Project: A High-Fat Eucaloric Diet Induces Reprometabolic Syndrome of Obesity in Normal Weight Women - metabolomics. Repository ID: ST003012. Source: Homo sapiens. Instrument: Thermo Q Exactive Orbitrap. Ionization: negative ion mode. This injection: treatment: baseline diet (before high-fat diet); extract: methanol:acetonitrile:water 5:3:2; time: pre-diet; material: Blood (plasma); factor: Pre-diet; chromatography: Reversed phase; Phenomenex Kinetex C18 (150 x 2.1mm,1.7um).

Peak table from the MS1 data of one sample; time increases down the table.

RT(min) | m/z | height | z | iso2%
4.47 | 215.914 | 1.4e4 | - | -
4.47 | 271.862 | 1.2e4 | - | -
4.47 | 311.902 | 1.2e4 | - | -
4.48 | 116.078 | 1.4e4 | - | -
4.48 | 131.081 | 1.4e4 | - | -
4.48 | 142.989 | 1.6e4 | - | -
4.48 | 92.973 | 1.5e4 | - | -
4.48 | 185.056 | 1.5e4 | - | -
4.50 | 99.990 | 1.4e4 | - | -
4.53 | 258.944 | 1.3e4 | - | -
4.53 | 80.000 | 1.2e4 | - | -
4.55 | 198.954 | 1.5e4 | - | -
4.55 | 111.044 | 1.2e4 | - | -
4.55 | 171.498 | 1.1e4 | - | -
4.55 | 207.052 | 1.4e4 | - | -
4.55 | 192.928 | 1.3e4 | - | -
4.57 | 272.861 | 2.3e4 | - | -
4.57 | 183.052 | 1.3e4 | - | -
4.57 | 159.938 | 1.2e4 | - | -
4.59 | 370.869 | 1.1e4 | - | -
4.60 | 266.862 | 1.5e4 | - | -
4.60 | 137.023 | 1.2e4 | - | -
4.60 | 348.998 | 1.2e4 | - | -
4.60 | 256.919 | 1.2e4 | - | -
4.60 | 173.081 | 1.1e4 | - | -
4.60 | 86.006 | 1.1e4 | - | -
4.61 | 116.924 | 4.2e4 | - | -
4.61 | 151.025 | 1.2e4 | - | -
4.62 | 129.066 | 1.1e4 | - | -
4.64 | 190.928 | 1.3e4 | - | -
4.64 | 258.923 | 1.1e4 | - | -
4.66 | 89.034 | 1.1e4 | - | -
4.66 | 183.040 | 1.4e4 | - | -
4.66 | 160.061 | 1.2e4 | - | -
4.67 | 150.946 | 1.5e4 | - | -
4.68 | 80.000 | 1.3e4 | - | -
4.71 | 100.998 | 1.7e5 | - | -
4.71 | 172.964 | 1.4e4 | - | -
4.71 | 311.014 | 1.2e4 | - | -
4.76 | 111.044 | 1.3e4 | - | -
